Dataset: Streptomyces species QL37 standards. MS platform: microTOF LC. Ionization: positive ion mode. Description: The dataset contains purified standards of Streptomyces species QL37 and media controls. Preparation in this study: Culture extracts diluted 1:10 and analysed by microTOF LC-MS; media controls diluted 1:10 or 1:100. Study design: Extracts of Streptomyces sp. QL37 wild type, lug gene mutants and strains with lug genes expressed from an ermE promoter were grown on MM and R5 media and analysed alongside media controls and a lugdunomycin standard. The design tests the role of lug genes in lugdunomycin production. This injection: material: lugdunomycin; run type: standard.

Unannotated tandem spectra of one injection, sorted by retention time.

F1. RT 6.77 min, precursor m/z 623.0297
540.0083: 999 | 623.0359: 716 | 477.9886: 513 | 558.0251: 410 | 393.9757: 309 |
331.9526: 240 | 475.9952: 216 | 413.9851: 193 | 455.9902: 191 | 291.9424: 162 |
287.9479: 157 | 309.9491: 128 | 311.9431: 125 | 351.9661: 125 | 415.9769: 125 |
352.9480: 118 | 541.0076: 118 | 269.9412: 114 | 373.9695: 113 | 394.9713: 108 |
391.9701: 103 | 619.3670: 98

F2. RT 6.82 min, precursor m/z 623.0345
540.0047: 999 | 623.0323: 714 | 477.9883: 370 | 393.9677: 323 | 475.9871: 296 |
558.0157: 251 | 455.9912: 204 | 290.9245: 194 | 331.9606: 178 | 204.9763: 176 |
291.9388: 155 | 289.9408: 133 | 415.9669: 125 | 620.3817: 121 | 329.9545: 118 |
413.9846: 110 | 311.9444: 108 | 269.9374: 104 | 541.0149: 95 | 254.9247: 85 |
414.9791: 84 | 351.9567: 79

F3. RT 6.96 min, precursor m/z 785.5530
785.5481: 999 | 337.7211: 88 | 503.3752: 86 | 94.0683: 73 | 263.1654: 69 |
746.1491: 67 | 783.5301: 66 | 371.2504: 65 | 485.1404: 65 | 783.8599: 65 |
781.4123: 62 | 635.0941: 60 | 783.6834: 60 | 619.4628: 58 | 342.7172: 55 |
383.2575: 55 | 715.9771: 55 | 219.1392: 53 | 333.8788: 53 | 459.4908: 53 |
770.7032: 53 | 600.9264: 48

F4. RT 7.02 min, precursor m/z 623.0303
540.0098: 999 | 623.0292: 668 | 477.9913: 372 | 558.0124: 372 | 393.9663: 319 |
620.3712: 238 | 331.9502: 229 | 475.9900: 229 | 413.9749: 225 | 353.9596: 191 |
274.9279: 187 | 351.9618: 175 | 289.9434: 165 | 125.9920: 156 | 287.9483: 150 |
621.4483: 144 | 164.9565: 142 | 619.3735: 140 | 349.9531: 136 | 415.9704: 128 |
245.9441: 118 | 478.9644: 112

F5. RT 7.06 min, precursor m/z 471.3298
471.3299: 999 | 425.2580: 50

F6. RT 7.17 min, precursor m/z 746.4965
495.2650: 999 | 551.3296: 657 | 552.3303: 348 | 496.2708: 341 | 607.3922: 291 |
439.2034: 268 | 608.3990: 125 | 383.1444: 85 | 440.2057: 66 | 553.3285: 45

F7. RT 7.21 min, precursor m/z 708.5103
495.2616: 999 | 552.3256: 851 | 551.3287: 821 | 607.3868: 597 | 496.2660: 402 |
439.2025: 300 | 383.1398: 260 | 663.4564: 183 | 608.3988: 158 | 664.4523: 139 |
553.3237: 123 | 327.0857: 117 | 440.2071: 117 | 363.1662: 105 | 704.9596: 98 |
706.4447: 96 | 690.4591: 90 | 705.5211: 90 | 553.1370: 76 | 609.4052: 76 |
497.2672: 64 | 691.1393: 62

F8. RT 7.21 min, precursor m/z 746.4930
495.2643: 999 | 551.3316: 965 | 607.3909: 363 | 496.2692: 339 | 552.3275: 220 |
439.2008: 206 | 608.3837: 159 | 663.4584: 115 | 383.1406: 93 | 695.5484: 93 |
685.4059: 91 | 744.5146: 87 | 327.3276: 81 | 711.3813: 79 | 440.2022: 70 |
725.4820: 68 | 743.5151: 61 | 598.4305: 57 | 631.4852: 53 | 497.2946: 51 |
95.0873: 49 | 553.3383: 49

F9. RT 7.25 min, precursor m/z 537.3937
537.3953: 999 | 495.8397: 275 | 441.8075: 218 | 256.2617: 193 | 282.2856: 188 |
439.8326: 174 | 442.8126: 101 | 367.8016: 78 | 443.8102: 77 | 311.3029: 71 |
312.3030: 71 | 460.8059: 66 | 459.8086: 64 | 299.3016: 63 | 284.2855: 47 |
479.8128: 47

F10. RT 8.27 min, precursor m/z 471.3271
471.3327: 999 | 284.3133: 52

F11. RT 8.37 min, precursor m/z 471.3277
471.3276: 999 | 426.3217: 47

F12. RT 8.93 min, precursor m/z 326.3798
326.3794: 999 | 186.2256: 110 | 184.2132: 31

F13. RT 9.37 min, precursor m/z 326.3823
326.3813: 999 | 186.2173: 182

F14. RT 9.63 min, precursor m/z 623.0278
540.0049: 999 | 623.0305: 959 | 477.9877: 518 | 558.0176: 480 | 455.9886: 290 |
393.9713: 282 | 475.9880: 254 | 351.9605: 201 | 331.9588: 184 | 269.9376: 179 |
413.9814: 176 | 289.9476: 175 | 415.9760: 164 | 204.9740: 151 | 541.0113: 151 |
274.9283: 137 | 309.9489: 130 | 478.9887: 129 | 247.9345: 128 | 291.9408: 128 |
287.9520: 128 | 125.9908: 125

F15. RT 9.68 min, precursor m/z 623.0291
623.0306: 999 | 540.0040: 913 | 477.9897: 422 | 558.0195: 379 | 475.9907: 308 |
393.9674: 280 | 455.9838: 219 | 331.9533: 206 | 541.0059: 177 | 289.9413: 155 |
413.9760: 128 | 287.9461: 121 | 415.9684: 112 | 351.9581: 107 | 269.9421: 102 |
125.9888: 79 | 274.9326: 77 | 311.9462: 76 | 371.9653: 71 | 247.9310: 71 |
245.9371: 70 | 290.9289: 69
